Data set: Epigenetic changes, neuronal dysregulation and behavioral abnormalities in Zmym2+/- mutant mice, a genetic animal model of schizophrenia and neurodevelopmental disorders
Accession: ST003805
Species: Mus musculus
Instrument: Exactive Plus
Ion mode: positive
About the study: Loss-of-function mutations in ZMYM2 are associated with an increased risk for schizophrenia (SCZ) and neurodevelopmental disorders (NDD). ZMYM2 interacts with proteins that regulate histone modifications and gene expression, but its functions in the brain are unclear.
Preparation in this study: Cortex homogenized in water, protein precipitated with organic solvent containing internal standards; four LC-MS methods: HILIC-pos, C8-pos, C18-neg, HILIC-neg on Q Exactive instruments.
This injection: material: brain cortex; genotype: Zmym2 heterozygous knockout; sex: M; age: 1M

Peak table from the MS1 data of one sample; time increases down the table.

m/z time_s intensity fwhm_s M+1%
309.227 195 1.9e5 9 19
408.223 196 7.6e4 11 -
413.179 196 9.6e4 11 -
268.019 197 9.6e4 8 -
341.157 197 1.6e5 12 -
332.280 197 1.0e5 5 20
413.374 197 7.4e4 6 -
401.179 197 2.8e5 10 -
254.173 198 1.9e5 8 -
396.223 198 7.1e4 10 -
318.264 198 5.7e5 4 18
487.050 198 1.2e5 4 21
482.094 198 9.6e4 3 26
299.147 198 8.8e4 13 -
311.147 199 1.8e5 32 -
410.239 199 1.1e5 8 20
415.194 199 1.4e5 9 29
322.186 199 1.1e5 11 -
236.168 199 7.8e4 18 -
254.223 199 2.7e5 7 15
336.202 199 2.3e5 13 14
376.233 200 7.9e4 25 -
291.243 200 7.0e4 7 -
475.216 201 1.3e5 9 -
489.231 201 7.8e4 8 27
369.189 202 1.6e5 28 20
343.173 202 9.5e4 28 17
381.189 202 7.4e4 37 -
466.229 202 1.1e5 3 -
684.345 202 1.1e5 3 35
302.269 203 4.8e5 5 20
237.148 203 1.5e5 29 -
325.162 203 1.1e5 40 -
377.181 204 3.4e5 3 17
351.178 204 7.8e4 34 -
395.212 204 1.4e5 4 -
459.221 204 1.3e5 13 22
383.205 204 9.1e4 33 18
297.169 204 7.4e4 40 -
464.286 204 7.1e4 4 -
249.196 204 1.3e5 4 18
318.191 204 1.7e5 8 -
313.162 204 1.3e5 17 17
504.041 204 1.0e5 4 23
309.168 204 9.5e4 37 -
508.312 204 9.1e4 3 22
258.206 204 7.0e4 5 -
397.184 205 7.7e4 33 22
290.269 206 9.6e4 3 -
225.110 206 1.8e5 6 12
392.228 206 1.1e5 7 -
258.243 206 7.7e4 4 -
385.184 207 2.2e5 23 19
443.226 207 6.9e4 32 -
365.046 207 1.0e5 3 25
399.178 207 1.9e5 3 27
346.223 208 8.1e4 17 -
337.199 208 7.8e4 30 -
290.985 208 1.1e5 4 -
656.072 209 1.2e5 3 35
268.189 209 3.6e5 4 15
552.266 210 1.6e5 3 30
236.162 210 1.4e5 4 -
500.084 210 2.6e5 3 30
505.039 210 1.8e5 3 30
261.110 211 2.8e5 6 15
384.296 211 1.5e5 4 17
366.107 211 1.0e5 5 -
367.270 211 8.7e4 4 -
239.127 211 8.2e4 9 -
251.128 211 6.8e5 4 17
273.110 211 3.4e5 4 16
223.169 211 1.2e5 30 -
268.239 212 3.1e5 3 13
316.285 212 2.7e5 3 20
436.255 212 1.4e5 7 23
356.280 212 1.3e5 3 23
238.178 212 1.1e5 3 -
836.544 212 7.5e4 18 -
463.218 212 9.4e4 3 -
289.141 213 7.9e4 5 -
235.133 213 1.7e5 5 15
343.210 213 9.0e4 4 -
227.212 213 1.2e5 4 -
368.264 213 8.0e4 3 -
420.260 214 7.0e4 13 -
347.222 214 5.2e5 3 22
360.311 214 2.0e5 3 24
288.129 214 1.3e5 4 -
328.285 214 1.2e5 3 21
304.285 214 1.1e5 3 22
280.189 214 9.1e4 3 -
293.085 214 8.2e4 3 -
362.218 215 3.2e5 6 18
307.097 215 2.9e5 3 -
281.173 215 1.2e5 13 16
272.222 215 8.8e4 4 -
276.217 215 7.3e4 4 -
329.079 215 1.8e5 3 21
638.303 216 1.5e5 3 35
441.210 216 9.2e4 25 -
605.279 216 7.0e4 4 40
320.244 216 2.0e5 3 17
531.242 216 1.6e5 5 27
452.250 217 3.6e5 5 22
241.179 217 7.7e4 25 -
225.149 217 8.3e4 29 -
526.287 217 8.0e4 5 -
457.205 217 2.8e5 4 24
364.270 217 2.5e5 3 19
237.185 217 2.2e5 5 16
362.142 217 1.4e5 3 23
369.056 217 1.2e5 3 23
293.173 217 8.1e4 36 -
466.265 217 7.5e4 5 -
353.082 218 7.2e5 3 20
331.100 218 4.1e5 3 20
244.191 218 3.4e5 3 14
348.127 218 2.8e5 3 20
450.270 218 1.6e5 3 24
455.227 218 8.1e4 6 -
266.173 218 5.8e5 3 14
339.157 218 8.0e4 3 -
255.196 218 1.7e5 5 -
408.296 218 1.6e5 3 27
305.173 219 9.5e4 3 -
236.059 219 7.1e4 11 -
247.133 219 1.7e5 3 14
333.049 219 1.0e5 3 -
346.295 219 8.0e4 4 -
279.094 219 2.8e5 3 21
452.322 219 8.2e4 3 32
367.210 219 7.9e4 32 -
255.159 219 2.2e5 4 18
242.212 219 1.1e5 5 -
292.227 219 8.8e4 4 -
283.019 220 3.2e5 3 14
300.046 220 2.4e5 3 20
298.178 220 1.2e5 3 -
243.196 220 1.0e5 3 -
427.267 220 8.3e4 5 -
383.168 220 3.9e5 3 21
330.300 220 2.5e5 3 20
392.228 220 2.0e5 4 18
442.338 220 1.9e5 3 27
305.001 220 1.2e5 3 -
434.275 220 1.0e5 4 27
241.141 220 6.1e5 4 12
383.183 220 2.6e5 3 19
378.227 220 2.5e5 3 20
423.236 220 1.3e5 5 25
515.247 220 7.7e4 13 -
724.339 220 1.6e5 3 41
487.288 220 1.2e5 3 -
342.300 220 8.0e4 4 -
455.262 221 1.5e5 3 26
374.327 221 1.1e5 3 26
383.243 221 9.1e4 6 23
318.301 221 8.9e4 3 -
254.175 221 1.8e5 3 -
236.081 221 9.4e4 6 -
427.209 222 1.6e5 3 27
236.084 222 7.9e4 34 -
422.254 222 4.0e5 3 31
240.196 222 7.0e4 3 -
298.199 222 8.9e4 3 -
300.157 222 9.6e4 3 -
375.215 223 1.8e5 3 20
418.244 223 1.7e5 5 -
335.222 223 1.6e5 3 20
367.173 223 8.9e4 5 -
466.280 223 4.1e5 3 28
534.255 223 4.0e5 3 24
370.259 223 3.1e5 3 23
425.215 223 1.0e5 29 -
332.183 223 9.9e4 7 -
233.154 223 9.8e4 4 -
384.274 223 9.6e4 3 -
272.259 223 8.5e4 5 -
343.188 223 2.8e5 3 19
260.258 223 1.6e5 4 18
265.144 223 1.5e5 4 20
317.211 223 9.4e4 4 22
426.306 223 7.3e4 3 -
652.318 223 6.8e5 3 35
257.222 223 1.5e5 3 -
391.361 223 1.1e5 5 -
310.201 223 8.7e4 3 -
277.144 224 7.5e4 4 -
332.162 224 5.2e5 3 -
234.185 224 5.0e5 3 16
609.388 224 3.2e5 2 39
529.271 224 2.4e5 3 38
510.307 224 2.2e5 3 32
242.175 224 1.3e5 5 -
325.249 224 4.7e5 3 20
220.133 224 9.8e4 3 -
233.190 224 8.3e4 3 -
294.206 224 1.4e5 3 22
554.333 224 1.0e5 3 29
357.225 224 7.6e4 8 -
292.191 225 8.1e4 6 -
249.206 225 7.0e4 3 -
360.047 225 1.4e5 3 -
390.358 226 4.3e5 5 -
252.997 226 2.5e5 3 -
348.990 226 1.2e5 3 -
360.311 226 8.6e4 5 -
376.342 226 5.7e5 3 26
251.000 226 4.0e5 3 -
269.174 226 2.2e5 6 -
358.051 226 1.3e5 3 -
350.987 226 1.1e5 3 -
224.165 226 7.9e4 3 -
264.055 226 1.3e5 3 -
224.063 226 1.7e5 3 -
265.053 226 9.5e4 3 -
332.206 226 9.3e4 4 -
344.316 227 2.4e5 7 20
253.142 227 8.6e4 9 -
279.217 227 3.6e5 3 16
311.185 227 3.4e5 3 17
620.292 227 2.0e5 3 33
500.380 227 1.5e5 3 27
333.166 227 1.4e5 6 -
328.212 227 9.2e4 3 -
301.199 227 6.6e5 3 12
738.355 227 5.3e5 3 39
315.123 227 2.3e5 3 24
337.105 227 1.8e5 2 21
346.332 227 1.6e5 4 23
242.212 227 1.0e5 4 -
355.209 227 9.2e4 8 -
296.220 227 8.6e4 3 -
264.196 227 7.8e4 5 -
464.286 227 7.8e4 3 -
346.165 227 7.3e4 3 -
309.204 227 6.6e5 3 18
332.149 227 1.8e5 3 14
249.147 228 1.7e5 5 -
332.316 228 9.2e4 3 -
323.184 228 7.4e4 33 -
220.170 228 8.7e4 3 -
576.193 228 8.0e4 3 39
227.201 228 5.7e5 5 17
225.091 228 1.7e5 2 20
242.284 228 1.1e5 2 -
316.248 228 7.8e4 10 -
371.241 229 6.1e5 3 21
295.190 229 2.9e5 3 19
341.129 229 2.4e5 3 26
307.188 229 1.6e5 9 -
286.274 229 1.2e5 4 -
339.214 229 3.5e5 3 20
370.332 229 1.4e5 6 -
302.233 229 1.1e5 4 -
299.162 229 2.6e5 3 -
285.206 229 2.0e5 4 19
339.154 229 1.4e5 3 20
236.201 229 1.2e5 3 -
258.206 230 4.5e5 3 14
226.180 230 2.5e5 4 12
280.188 230 2.3e5 3 15
308.220 230 2.1e5 3 20
238.144 230 1.8e5 3 23
326.232 230 1.7e5 3 19
254.211 230 1.4e5 3 14
228.268 230 1.4e5 3 19
281.211 230 1.4e5 16 -
530.255 230 1.2e5 3 49
424.132 230 9.1e4 3 -
333.146 230 9.1e4 2 -
402.150 230 8.3e4 3 -
484.348 230 7.7e4 3 -
318.300 230 2.9e5 3 20
231.159 230 1.1e5 3 -
227.163 230 1.1e5 7 -
256.300 231 1.5e5 2 21
824.392 231 1.5e5 3 37
351.216 231 9.6e4 32 -
267.159 231 8.4e4 55 -
439.332 231 8.6e4 2 56
395.306 231 8.3e4 3 33
251.164 231 1.1e5 35 -
417.320 231 9.4e4 2 50
432.369 232 4.7e5 3 27
471.131 232 1.5e5 2 24
287.123 232 1.2e5 4 -
480.191 232 8.6e4 2 -
362.233 232 8.6e4 3 -
236.059 232 8.3e4 11 -
372.100 232 7.8e4 4 -
330.264 232 7.8e4 9 -
283.190 232 1.5e5 14 -
367.188 232 1.3e5 3 19
407.233 232 1.2e5 2 -
225.149 232 5.6e5 4 14
221.117 232 5.2e5 6 15
253.180 232 4.1e5 3 18
419.241 232 8.7e4 3 -
680.349 232 8.6e4 3 -
399.123 232 7.2e4 3 -
265.141 232 3.4e5 4 -
285.290 232 1.5e5 2 23
304.248 232 1.4e5 2 -
272.259 232 1.1e5 3 25
353.231 232 1.1e5 12 -
394.083 232 8.0e4 4 -
706.328 233 4.5e5 3 39
271.274 233 1.3e5 3 -
388.342 233 1.3e5 4 33
316.285 233 1.9e5 3 19
558.421 233 1.0e5 3 39
711.284 233 7.8e4 2 -
272.222 233 7.2e4 3 -
228.196 233 3.8e5 3 17
296.220 233 2.4e5 3 23
242.212 233 1.3e5 3 -
324.274 233 8.8e4 3 -
236.084 233 7.3e4 2 -
307.248 234 2.3e5 3 21
290.269 234 1.2e5 2 -
372.347 234 6.6e5 5 -
348.275 234 2.9e5 3 23
274.180 234 2.9e5 3 18
392.301 234 2.9e5 3 19
452.245 234 2.7e5 3 35
310.236 234 2.4e5 3 22
296.162 234 8.7e4 2 -
256.227 235 2.6e5 3 -
325.200 235 2.0e5 4 -
436.327 235 1.8e5 3 -
516.209 235 1.4e5 4 25
299.222 235 1.2e5 8 -
303.138 235 8.4e4 3 -
257.211 235 1.3e5 3 -
270.316 235 1.5e5 3 22
225.185 235 1.1e5 19 -
276.196 235 6.9e5 5 18
265.179 235 1.6e5 13 -
373.351 235 1.5e5 6 -
323.220 235 1.1e5 11 -
306.205 235 9.9e4 5 -
301.285 236 3.3e5 3 18
288.303 236 2.4e5 4 -
328.321 236 1.7e5 5 23
332.279 236 1.6e5 3 -
288.254 236 1.4e5 3 15
376.306 236 1.3e5 3 -
359.183 236 7.6e4 4 -
284.223 236 6.9e4 6 -
332.316 236 4.0e5 3 20
458.181 236 1.6e5 2 32
792.366 236 1.7e5 2 38
279.194 236 1.2e5 6 -
310.272 236 8.6e4 3 -
294.207 236 2.4e5 3 21
337.236 236 1.2e5 6 -
239.128 236 1.2e5 3 -
268.227 236 8.7e4 3 -
309.206 237 5.5e5 3 21
420.332 237 1.6e5 3 27
464.358 237 1.2e5 2 -
256.264 237 3.5e5 3 21
349.060 237 1.2e5 3 -
229.180 237 9.1e4 4 -
358.121 237 1.5e5 3 24
258.279 237 1.1e5 3 -
236.084 237 7.8e4 3 -
297.243 238 2.7e5 5 25
269.172 238 4.1e5 3 18
350.306 238 1.4e5 5 35
341.232 238 1.2e5 5 21
445.246 238 7.0e4 2 -
387.193 238 7.2e5 3 22
409.175 238 5.8e5 2 21
295.227 238 2.6e5 10 -
374.363 238 1.9e5 3 31
425.149 238 1.2e5 3 -
344.280 238 8.7e4 9 -
325.237 238 8.5e4 33 -
404.220 238 8.1e4 2 -
270.207 238 7.7e4 5 -
418.235 238 2.3e5 3 -
616.464 238 1.4e5 3 31
470.842 238 1.0e5 2 -
281.174 238 9.9e4 4 -
369.227 238 7.1e4 31 -
342.300 238 7.1e4 3 -
459.934 239 2.1e5 3 -
272.259 239 1.7e5 3 -
423.289 239 1.2e5 3 -
461.931 239 3.8e5 3 13
451.909 239 2.1e5 3 -
663.956 239 1.6e5 3 27
465.925 239 1.3e5 3 -
468.844 239 1.2e5 3 -
669.947 239 1.2e5 3 27
385.257 239 7.3e4 10 -
447.915 239 5.7e5 3 10
